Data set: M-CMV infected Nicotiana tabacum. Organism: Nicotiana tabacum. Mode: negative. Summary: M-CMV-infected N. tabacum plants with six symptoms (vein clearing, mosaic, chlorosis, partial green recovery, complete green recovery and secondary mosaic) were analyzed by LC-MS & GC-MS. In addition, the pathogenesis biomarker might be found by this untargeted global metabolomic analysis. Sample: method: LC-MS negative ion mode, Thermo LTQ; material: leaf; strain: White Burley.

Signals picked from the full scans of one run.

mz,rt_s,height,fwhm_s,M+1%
144.1,11,8.8e2,15,-
222.3,13,6.9e2,4,-
160.3,17,7.7e2,10,-
96.2,22,6.5e2,7,-
144.2,32,8.7e2,10,-
619.0,33,6.7e2,2,-
597.0,33,2.2e3,2,-
613.0,33,1.6e3,3,-
381.3,33,1.3e3,4,-
246.9,33,1.0e3,2,-
409.1,34,4.9e3,2,-
407.0,34,3.9e3,2,-
390.3,34,3.8e3,2,-
427.0,34,2.6e3,2,-
638.3,34,1.9e3,2,-
408.1,34,1.8e3,2,-
85.2,34,1.7e3,4,-
421.1,34,1.1e3,2,-
246.1,34,8.9e2,2,-
131.2,36,2.5e3,1,-
181.1,36,8.7e2,4,-
351.1,36,4.8e3,3,-
98.1,36,4.2e3,2,-
454.7,36,4.1e3,3,-
332.2,36,3.2e3,3,-
321.1,36,1.0e3,3,-
290.0,36,4.5e3,4,-
300.2,36,2.7e3,3,-
142.0,36,1.5e3,2,-
445.0,37,4.4e3,4,-
188.1,37,3.6e3,2,-
314.9,37,3.3e3,4,-
241.0,37,3.2e3,2,-
406.0,37,2.7e3,3,-
130.3,37,2.1e3,2,-
345.0,37,4.8e3,4,-
420.9,37,4.6e3,3,-
151.0,37,4.4e3,1,-
303.0,37,3.7e3,5,-
317.0,38,4.8e3,2,-
252.3,38,4.4e3,2,-
113.0,38,4.4e3,1,-
304.1,38,3.8e3,3,-
460.9,38,3.7e3,3,-
415.0,38,3.5e3,3,-
456.9,38,3.4e3,2,47
660.8,38,3.4e3,2,-
446.9,38,3.3e3,3,-
320.0,38,3.2e3,4,-
496.9,38,3.0e3,3,-
850.0,38,3.0e3,3,-
776.6,38,2.9e3,3,-
518.0,38,2.9e3,2,-
726.5,38,2.8e3,2,-
771.8,38,2.8e3,4,-
745.7,38,2.7e3,3,-
544.9,38,2.7e3,4,-
458.9,38,2.6e3,3,-
424.0,38,2.5e3,5,-
861.8,38,2.5e3,2,-
358.1,38,2.4e3,4,-
551.9,38,2.4e3,5,-
495.0,38,2.4e3,2,-
398.0,38,2.4e3,3,-
597.0,38,2.4e3,4,-
453.9,38,2.4e3,2,-
397.0,38,2.2e3,2,-
616.9,38,2.2e3,5,-
559.9,38,2.2e3,2,-
758.7,38,2.0e3,3,-
987.8,38,2.0e3,4,-
954.6,38,1.7e3,3,-
460.0,38,1.6e3,3,-
516.8,38,4.4e3,1,-
760.7,38,4.1e3,3,61
273.0,38,3.8e3,2,-
312.9,38,3.5e3,1,-
520.9,38,3.3e3,3,-
695.5,38,2.9e3,3,-
512.8,38,2.9e3,4,-
679.6,38,2.9e3,2,-
412.8,38,2.8e3,3,-
687.7,38,2.8e3,3,-
547.0,38,2.8e3,6,-
717.8,38,2.7e3,3,-
764.7,38,2.7e3,3,-
756.6,38,2.7e3,3,-
432.8,38,2.6e3,3,-
712.7,38,2.6e3,3,-
646.7,38,2.6e3,3,-
698.7,38,2.6e3,3,-
736.9,38,2.5e3,3,-
650.6,38,2.4e3,4,-
550.7,38,2.4e3,3,-
734.8,38,2.4e3,4,-
709.9,38,2.4e3,3,-
434.7,38,2.4e3,2,-
533.0,38,2.3e3,4,-
629.9,38,2.3e3,4,-
866.8,38,2.2e3,3,-
522.0,38,2.2e3,2,-
610.1,38,2.1e3,6,-
478.9,38,2.1e3,2,-
376.9,38,2.1e3,3,-
651.6,38,2.1e3,3,-
450.9,38,2.1e3,3,-
784.9,38,2.1e3,3,-
633.8,38,2.0e3,2,-
528.9,38,2.0e3,2,-
748.6,38,2.0e3,3,-
870.9,38,1.9e3,4,-
657.0,38,1.8e3,6,-
860.7,38,1.7e3,4,-
433.8,38,1.3e3,4,-
980.7,38,1.2e3,3,-
338.9,39,4.6e3,2,-
540.7,39,4.3e3,4,-
439.8,39,4.0e3,3,-
539.5,39,3.9e3,3,-
829.1,39,3.7e3,3,-
340.0,39,3.6e3,2,-
669.9,39,3.4e3,3,66
743.4,39,3.3e3,3,-
778.6,39,3.3e3,2,-
701.1,39,3.2e3,4,-
714.8,39,3.1e3,3,-
575.8,39,3.1e3,2,59
440.9,39,3.0e3,3,-
421.9,39,2.9e3,8,-
822.0,39,2.9e3,3,-
541.9,39,2.8e3,4,-
576.7,39,2.8e3,3,-
789.7,39,2.8e3,2,74
613.6,39,2.8e3,3,-
837.4,39,2.7e3,3,-
741.7,39,2.7e3,2,-
818.1,39,2.7e3,5,-
721.6,39,2.6e3,3,-
573.0,39,2.5e3,4,-
753.8,39,2.5e3,2,-
854.7,39,2.5e3,3,-
484.8,39,2.5e3,3,-
536.7,39,2.5e3,3,-
750.7,39,2.5e3,3,-
730.9,39,2.4e3,4,-
672.0,39,2.3e3,6,-
506.0,39,2.2e3,5,-
659.8,39,2.2e3,4,-
535.9,39,2.2e3,4,-
699.9,39,2.1e3,3,-
607.8,39,2.1e3,3,-
720.7,39,2.1e3,3,-
711.7,39,2.1e3,5,-
899.6,39,2.1e3,3,-
542.8,39,2.0e3,5,-
989.7,39,2.0e3,6,-
919.5,39,2.0e3,4,-
807.4,39,2.0e3,2,-
880.5,39,2.0e3,3,-
800.4,39,1.9e3,5,-
634.8,39,1.9e3,3,-
564.0,39,1.9e3,3,-
642.9,39,1.9e3,3,-
819.8,39,1.9e3,4,-
889.8,39,1.8e3,3,-
782.8,39,1.8e3,3,-
924.7,39,1.8e3,3,-
733.1,39,1.8e3,5,-
622.8,39,1.8e3,5,-
759.5,39,1.7e3,3,-
692.0,39,1.7e3,6,-
655.8,39,1.6e3,3,-
695.8,39,1.4e3,7,-
602.7,39,5.0e3,3,-
568.8,39,4.9e3,3,-
401.9,39,4.7e3,4,-
298.7,39,4.4e3,2,-
603.8,39,4.3e3,2,62
473.8,39,4.0e3,3,-
768.6,39,3.9e3,3,-
467.8,39,3.8e3,2,-
678.0,39,3.8e3,3,-
300.9,39,3.7e3,5,-
676.7,39,3.6e3,3,-
498.7,39,3.4e3,3,-
706.8,39,3.4e3,3,67
549.8,39,3.2e3,5,-
586.8,39,3.1e3,3,-
638.5,39,3.1e3,2,-
740.5,39,3.0e3,4,-
565.0,39,3.0e3,5,-
751.6,39,3.0e3,3,-
461.9,39,2.9e3,3,-
777.8,39,2.9e3,3,-
511.9,39,2.7e3,5,-
770.6,39,2.7e3,3,-
579.0,39,2.7e3,4,-
780.6,39,2.6e3,3,-
723.6,39,2.6e3,4,-
742.5,39,2.5e3,2,-
